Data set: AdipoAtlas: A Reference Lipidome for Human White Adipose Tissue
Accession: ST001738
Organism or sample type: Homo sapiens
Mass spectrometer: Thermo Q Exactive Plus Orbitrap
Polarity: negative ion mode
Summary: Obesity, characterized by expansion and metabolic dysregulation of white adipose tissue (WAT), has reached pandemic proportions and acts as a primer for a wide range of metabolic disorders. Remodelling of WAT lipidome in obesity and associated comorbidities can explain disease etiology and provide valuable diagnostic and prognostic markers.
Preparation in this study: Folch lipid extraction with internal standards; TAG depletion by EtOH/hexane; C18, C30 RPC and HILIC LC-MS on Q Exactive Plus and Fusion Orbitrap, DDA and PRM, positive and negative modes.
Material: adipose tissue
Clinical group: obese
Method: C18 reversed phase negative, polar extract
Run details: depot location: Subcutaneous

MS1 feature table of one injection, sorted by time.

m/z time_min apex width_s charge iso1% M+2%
150.002 1.29 1.5e5 9 - - -
227.129 1.29 1.0e5 17 - - -
209.095 1.29 7.5e4 16 - - -
197.118 1.29 4.3e4 19 - - -
146.090 1.30 1.1e5 9 - - -
209.085 1.30 4.4e4 8 - - -
168.030 1.30 5.3e4 14 - - -
185.118 1.31 1.3e5 14 - - -
310.164 1.31 5.4e4 9 - - -
342.174 1.32 6.4e4 8 - - -
174.122 1.32 4.1e4 11 - - -
242.176 1.33 1.0e6 10 1 14 -
472.834 1.33 6.9e4 16 - - -
322.951 1.33 5.8e4 9 - - -
320.953 1.34 9.4e4 9 - - -
253.145 1.34 5.4e4 15 - - -
160.106 1.34 4.9e4 21 - - -
199.899 1.35 8.8e4 45 - - -
223.055 1.36 8.6e5 10 1 10 5
173.118 1.36 3.9e5 12 - - -
205.061 1.36 1.7e5 8 - - -
336.859 1.36 8.3e4 32 - - -
134.988 1.36 7.7e4 118 - - -
239.903 1.36 5.4e4 50 - - -
145.931 1.36 4.5e4 62 - - -
167.975 1.36 3.9e4 10 - - -
313.119 1.36 3.9e4 21 - - -
205.936 1.36 3.8e4 36 - - -
420.849 1.36 3.7e4 5 - - -
310.992 1.36 1.4e5 10 1 15 -
265.875 1.36 7.9e4 10 - - -
141.092 1.36 7.8e4 13 - - -
160.976 1.36 5.2e4 2 - - -
443.831 1.37 5.1e4 41 - - -
225.897 1.40 5.5e5 50 1 4 -
165.979 1.40 4.6e5 11 1 8 -
162.026 1.40 1.7e5 8 - - -
353.161 1.40 4.4e4 9 - - -
235.926 1.41 6.8e5 123 - - -
300.963 1.41 6.3e5 9 1 12 65
152.035 1.41 2.4e5 10 - - -
267.002 1.41 1.9e5 9 1 13 42
199.134 1.41 1.8e5 9 1 14 -
263.877 1.41 1.6e5 9 - - -
123.902 1.41 1.4e5 48 - - -
207.976 1.41 8.6e4 117 - - -
189.871 1.41 8.4e4 47 - - -
229.874 1.41 8.0e4 52 - - -
312.990 1.41 6.7e4 8 - - -
152.978 1.41 6.4e4 131 - - -
163.941 1.41 6.1e4 54 - - -
125.097 1.41 5.8e4 18 - - -
180.982 1.41 5.1e4 57 - - -
304.959 1.42 8.6e4 10 - - -
159.887 1.42 5.8e4 45 - - -
118.927 1.42 5.8e4 79 - - -
223.902 1.42 4.5e4 39 - - -
375.843 1.42 4.1e4 49 - - -
329.233 1.42 3.7e4 11 - - -
249.978 1.43 2.3e5 229 - - -
169.087 1.43 2.2e5 23 - - -
219.862 1.43 8.9e4 48 - - -
135.902 1.43 4.2e4 33 - - -
221.842 1.43 4.1e4 44 - - -
191.929 1.43 3.9e4 37 - - -
171.103 1.43 3.4e5 22 1 12 -
129.936 1.43 1.6e5 73 - - -
187.134 1.43 1.1e5 23 - - -
114.934 1.44 9.1e4 71 - - -
217.865 1.45 4.9e5 48 - - -
227.894 1.45 1.8e5 49 - - -
237.070 1.45 1.7e5 10 - - -
239.949 1.45 1.3e5 56 - - -
103.920 1.45 7.2e4 59 - - -
280.192 1.45 7.1e4 18 1 24 -
122.894 1.45 5.0e4 45 - - -
291.884 1.45 3.7e4 47 - - -
207.931 1.46 5.0e5 91 - - -
197.902 1.46 2.3e5 49 - - -
127.870 1.46 2.3e5 49 - - -
187.874 1.46 1.1e5 47 - - -
217.144 1.46 5.5e4 12 - - -
308.864 1.46 4.1e4 34 1 35 -
298.202 1.46 3.7e4 17 - - -
215.868 1.47 7.5e5 51 - - -
148.919 1.47 4.7e4 148 - - -
247.064 1.50 1.1e5 14 - - -
249.153 1.50 5.4e4 9 - - -
179.936 1.50 4.3e4 43 - - -
289.069 1.51 1.1e5 13 - - -
187.942 1.51 8.7e4 186 - - -
173.926 1.52 4.4e5 88 1 3 -
258.096 1.52 9.0e4 13 - - -
161.850 1.52 6.8e4 41 - - -
174.926 1.52 5.9e4 64 - - -
222.085 1.54 1.6e5 13 - - -
136.892 1.55 4.2e4 45 - - -
117.919 1.55 3.8e4 63 - - -
207.837 1.55 3.3e5 46 - - -
150.983 1.58 2.6e5 186 - - -
117.929 1.58 2.1e5 77 - - -
231.932 1.58 2.0e5 239 - - -
144.923 1.58 1.9e5 80 - - -
166.051 1.58 7.2e4 14 - - -
157.863 1.58 4.3e4 46 - - -
165.894 1.58 3.9e4 54 - - -
196.885 1.59 5.1e4 96 - - -
249.061 1.59 3.7e4 16 - - -
119.907 1.60 5.8e4 59 - - -
221.082 1.61 1.2e6 13 - - -
134.895 1.61 1.1e5 52 - - -
257.093 1.62 6.0e5 14 - - -
297.107 1.62 1.8e5 13 - - -
163.897 1.62 1.1e5 74 - - -
233.931 1.63 4.6e4 57 - - -
197.808 1.64 4.7e4 35 - - -
228.960 1.65 7.2e4 100 - - -
371.901 1.65 6.1e4 60 - - -
163.847 1.65 6.0e4 43 - - -
339.074 1.66 4.8e4 12 - - -
298.110 1.66 4.2e4 11 - - -
125.873 1.68 3.6e5 50 - - -
322.887 1.68 5.5e4 47 - - -
338.859 1.68 5.2e4 48 - - -
129.867 1.68 4.6e4 44 - - -
195.811 1.68 4.2e4 36 - - -
359.871 1.68 3.8e4 57 - - -
268.868 1.68 3.8e4 50 - - -
307.856 1.69 7.4e4 61 - - -
213.873 1.72 5.3e4 47 - - -
404.188 1.73 2.4e5 27 - - -
209.834 1.73 1.1e5 45 - - -
253.144 1.73 1.0e5 17 - - -
229.144 1.73 8.4e4 12 - - -
125.899 1.73 3.7e4 45 - - -
205.840 1.74 3.2e5 46 - - -
173.118 1.75 2.9e5 12 1 11 -
236.078 1.75 9.8e4 12 - - -
135.031 1.75 1.3e5 15 - - -
193.087 1.75 1.2e5 12 - - -
405.191 1.75 6.5e4 28 - - -
219.845 1.75 5.3e4 54 - - -
164.072 1.76 4.8e4 12 - - -
113.926 1.79 4.3e4 56 - - -
177.092 1.84 5.0e4 12 - - -
261.107 1.86 5.9e4 11 - - -
295.155 1.87 4.1e4 15 - - -
191.108 1.88 3.7e4 23 - - -
201.150 1.91 4.1e4 12 - - -
449.148 1.92 1.3e5 17 1 25 -
293.087 1.92 9.5e4 10 - - -
184.916 1.94 5.0e4 62 - - -
451.146 1.95 4.5e4 17 - - -
214.051 1.95 4.3e4 13 - - -
236.105 2.00 1.9e5 4 - - -
448.307 2.02 4.4e4 14 - - -
288.937 2.04 5.9e4 52 - - -
148.939 2.05 4.4e4 181 - - -
293.167 2.06 5.7e4 4 - - -
223.134 2.10 4.3e4 16 - - -
429.150 2.12 2.8e5 13 - - -
565.125 2.12 4.5e4 13 - - -
211.134 2.13 1.2e5 13 1 14 -
293.167 2.13 8.8e4 7 - - -
429.073 2.13 6.4e4 14 - - -
430.154 2.14 6.6e4 13 - - -
419.122 2.14 5.8e4 13 - - -
353.131 2.14 5.1e4 13 - - -
433.093 2.14 4.3e4 10 - - -
418.041 2.15 2.9e5 14 1 16 -
438.098 2.15 2.5e5 15 1 22 -
362.167 2.15 2.2e5 13 - - -
381.150 2.15 2.2e5 12 1 21 -
423.134 2.15 1.7e5 13 - - -
387.286 2.15 1.3e5 11 - - -
378.153 2.15 1.0e5 10 - - -
222.158 2.15 9.4e4 12 - - -
529.075 2.15 6.9e4 11 1 25 -
295.179 2.15 6.1e4 12 - - -
559.108 2.15 6.1e4 13 - - -
597.063 2.15 4.4e4 8 - - -
220.146 2.16 1.8e5 13 - - -
491.121 2.16 1.3e5 13 - - -
376.098 2.16 9.8e4 12 - - -
430.066 2.16 9.5e4 13 1 28 -
267.160 2.16 6.3e4 15 - - -
497.138 2.17 9.1e4 14 - - -
310.174 2.18 1.3e5 16 - - -
609.341 2.18 5.8e4 9 - - -
337.183 2.18 5.7e4 11 - - -
401.103 2.18 5.4e4 14 - - -
383.072 2.18 4.9e4 13 - - -
640.270 2.18 4.4e4 8 1 44 -
221.154 2.19 5.8e5 13 - - -
409.145 2.19 5.3e5 14 1 20 -
420.038 2.19 1.9e5 13 1 16 21
393.101 2.19 1.8e5 13 1 23 -
329.152 2.19 1.5e5 13 1 22 29
611.317 2.19 9.8e4 10 1 41 -
587.359 2.19 8.0e4 10 1 39 -
422.104 2.19 7.1e4 12 - - -
391.074 2.19 5.9e4 11 - - -
393.072 2.19 4.1e4 9 - - -
236.105 2.19 8.7e5 13 1 13 -
351.134 2.19 1.4e5 13 - - -
187.134 2.20 1.7e5 13 - - -
461.088 2.20 1.2e5 12 1 22 23
272.036 2.20 4.8e4 11 - - -
424.137 2.20 3.7e4 13 - - -
361.163 2.21 1.1e6 13 - - -
428.069 2.21 3.1e5 15 - - -
293.184 2.21 9.2e4 12 1 18 -
176.962 2.21 6.0e4 233 - - -
413.125 2.21 4.8e4 14 - - -
206.973 2.22 1.1e6 5 - - -
309.171 2.22 6.4e5 19 - - -
377.137 2.22 7.0e4 11 - - -
209.155 2.22 5.2e4 16 - - -
210.077 2.22 4.3e4 12 - - -
441.106 2.22 3.7e4 13 - - -
377.158 2.28 5.1e4 16 - - -
240.132 2.30 1.8e5 13 - - -
307.116 2.30 1.0e5 11 - - -
195.139 2.32 2.5e5 12 - - -
395.244 2.32 2.0e5 13 1 20 -
201.150 2.34 3.8e4 16 - - -
116.928 2.35 1.1e6 3 - - -
196.142 2.35 3.7e4 13 - - -
132.868 2.36 1.2e6 67 - - -
132.868 2.41 1.2e6 5 - - -
256.955 2.41 1.7e5 258 - - -
558.119 2.41 4.4e4 13 - - -
310.858 2.42 5.6e4 72 - - -
548.091 2.42 4.5e4 11 - - -
458.861 2.42 3.8e4 13 - - -
132.868 2.46 1.2e6 4 - - -
112.986 2.46 1.1e6 7 - - -
227.129 2.46 7.6e4 13 - - -
456.861 2.48 9.5e4 90 - - -
194.082 2.51 2.1e5 13 1 13 -
215.165 2.51 4.3e4 14 - - -
336.859 2.51 5.5e4 35 - - -
209.834 2.54 7.8e4 84 - - -
320.886 2.57 2.2e5 132 - - -
230.766 2.57 1.3e5 90 - - -
112.986 2.58 1.2e6 7 - - -
232.764 2.58 1.5e5 79 - - -
207.919 2.58 5.8e4 74 - - -
234.761 2.58 1.2e5 82 - - -
249.150 2.58 6.7e4 20 - - -
192.929 2.59 1.4e5 238 - - -
388.874 2.59 1.1e5 139 - - -
313.239 2.64 4.0e4 31 - - -
304.909 2.66 4.7e4 128 - - -
112.986 2.69 1.2e6 6 - - -
132.868 2.72 1.2e6 2 - - -
267.197 2.73 1.5e5 11 - - -
293.087 2.73 7.3e4 20 - - -
311.223 2.76 5.1e4 23 1 27 -
229.920 2.77 5.3e4 85 - - -
286.051 2.79 1.3e5 11 1 13 -
327.994 2.79 5.2e4 11 - - -
311.186 2.79 5.1e4 12 - - -
112.986 2.80 1.2e6 3 - - -
164.836 2.83 5.9e4 87 - - -
325.202 2.83 4.6e4 13 - - -
145.942 2.83 4.3e4 129 - - -
411.078 2.83 3.7e4 15 - - -
187.861 2.85 4.6e4 84 - - -
297.153 2.86 2.5e5 17 - - -
160.842 2.86 1.7e5 149 - - -
350.125 2.86 1.2e5 15 1 14 -
463.093 2.86 4.6e4 13 - - -
401.123 2.88 1.1e5 13 - - -
157.123 2.88 6.8e4 16 - - -
395.106 2.88 6.3e4 13 - - -
333.135 2.89 4.9e5 14 1 16 6
162.839 2.89 1.7e5 112 - - -
298.156 2.89 4.2e4 17 - - -
323.107 2.90 7.4e4 13 1 22 36
197.890 2.90 4.4e4 74 - - -
241.946 2.90 4.2e4 98 - - -
288.937 2.90 8.2e4 44 - - -
469.110 2.90 5.9e4 12 - - -
479.066 2.91 3.7e4 14 - - -
437.254 2.94 2.1e5 15 1 29 -
293.140 3.02 6.0e4 12 - - -
171.139 3.05 6.2e4 18 - - -
206.973 3.06 1.1e6 11 - - -
239.165 3.12 4.2e4 22 - - -
277.181 3.15 1.4e5 12 1 22 -
104.947 3.16 8.1e4 13 - - -
660.168 3.17 5.0e4 12 - - -
236.759 3.19 4.3e4 56 - - -
239.067 3.21 9.6e4 10 - - -
322.166 3.21 5.6e4 8 - - -
462.879 3.23 6.7e4 258 - - -
524.849 3.23 6.3e4 104 - - -
390.874 3.24 3.8e4 158 - - -
299.919 3.28 4.7e4 243 - - -
592.837 3.28 4.6e4 106 - - -
260.916 3.28 4.6e4 157 - - -
328.904 3.39 8.3e4 225 - - -
339.218 3.39 3.9e4 13 - - -
501.100 3.42 3.8e4 13 - - -
288.937 3.43 8.9e4 29 - - -
450.926 3.53 6.8e4 11 - - -
295.228 3.53 6.3e4 13 - - -
195.139 3.53 3.8e4 18 - - -
396.891 3.53 8.1e4 342 - - -
394.296 3.57 2.3e5 12 1 22 -
303.154 3.57 1.5e5 12 1 20 -
313.165 3.57 4.1e4 13 - - -
433.267 3.58 5.1e4 11 - - -
288.937 3.59 9.0e4 13 - - -
247.170 3.59 7.6e4 12 - - -
311.169 3.60 8.8e5 18 1 19 -
300.067 3.60 5.9e4 10 - - -
379.156 3.62 1.1e5 16 1 18 -
169.833 3.64 7.1e4 88 - - -
393.250 3.65 4.4e4 12 - - -
479.265 3.66 4.8e4 11 - - -
309.174 3.71 8.2e5 13 1 17 -
325.202 3.71 2.3e5 12 - - -
377.162 3.71 9.2e4 12 - - -
415.318 3.71 6.6e4 12 - - -
315.254 3.72 1.3e5 12 1 21 -
167.837 3.72 7.8e4 208 - - -
291.160 3.72 6.2e4 10 - - -
326.205 3.73 4.3e4 11 - - -
271.228 3.74 4.8e4 20 - - -
204.957 3.79 3.8e4 277 - - -
206.973 3.80 1.1e6 56 - - -
481.365 3.84 5.0e4 9 1 29 -
356.925 3.87 4.6e4 17 - - -
477.293 3.90 5.7e4 12 - - -
286.944 3.95 4.6e4 10 - - -
288.941 3.98 4.7e4 10 - - -
356.924 4.02 4.3e4 11 - - -
221.155 4.08 8.0e4 11 - - -
421.188 4.08 5.6e4 12 - - -
353.200 4.09 4.9e5 12 1 17 4
295.228 4.09 1.9e5 14 1 20 -
288.937 4.17 1.0e5 33 - - -
277.181 4.22 2.6e5 10 1 18 -
288.937 4.23 8.8e4 3 - - -
293.212 4.23 4.3e4 24 - - -
356.924 4.24 4.3e4 26 - - -
206.973 4.29 9.3e5 17 - - -
397.226 4.33 2.7e5 11 1 17 -
421.227 4.33 2.5e5 12 1 20 -
288.937 4.33 1.0e5 18 - - -
339.218 4.36 8.5e4 11 - - -
234.150 4.41 5.3e4 11 - - -
461.159 4.41 4.4e4 14 - - -
325.184 4.43 1.0e6 17 1 20 -
168.836 4.43 4.6e4 164 - - -
393.172 4.47 1.3e5 13 1 21 -
327.180 4.47 4.6e4 15 - - -
441.253 4.48 1.4e5 10 1 26 -
172.830 4.48 4.5e4 161 - - -
297.243 4.54 1.6e5 16 - - -
298.247 4.56 4.5e4 15 - - -
288.936 4.58 9.6e4 6 - - -
170.833 4.58 6.8e4 190 - - -
485.279 4.58 6.7e4 11 - - -
293.179 4.59 1.1e6 11 1 15 5
361.167 4.59 1.5e5 12 1 19 -
429.154 4.59 4.5e4 11 - - -
538.315 4.62 6.9e4 17 1 28 -
319.228 4.64 1.2e5 11 1 24 -
424.924 4.70 4.1e4 10 - - -
288.936 4.73 9.7e4 6 - - -
206.973 4.82 9.0e5 18 - - -
357.207 4.82 3.4e5 9 1 25 -
371.223 4.82 1.0e5 10 1 28 -
288.937 4.85 1.1e5 23 1 16 -
243.196 4.86 5.5e4 11 - - -
294.953 4.87 1.5e5 118 - - -
666.060 4.88 1.5e5 17 1 40 -
289.181 4.90 4.5e4 9 - - -
134.875 4.91 4.7e4 144 - - -
172.958 4.94 5.1e4 8 - - -
414.244 4.94 1.6e5 11 1 25 -
433.169 4.94 9.2e4 17 - - -
158.975 4.96 9.8e5 11 - - -
249.150 4.96 1.3e5 10 1 15 -
443.198 4.96 9.9e4 14 - - -
386.249 4.96 9.4e4 11 - - -
511.185 4.96 4.6e4 12 1 30 -
257.212 4.96 3.8e4 15 - - -
294.953 4.97 1.6e5 21 - - -
146.966 4.97 1.2e5 209 - - -
178.978 5.00 1.2e6 6 - - -
423.140 5.00 5.1e4 18 - - -
521.333 5.00 4.4e4 10 - - -
422.328 5.04 1.8e5 11 1 27 -
433.281 5.06 6.2e4 9 1 21 -
136.872 5.06 6.0e4 293 - - -
588.331 5.07 2.8e5 15 1 32 7
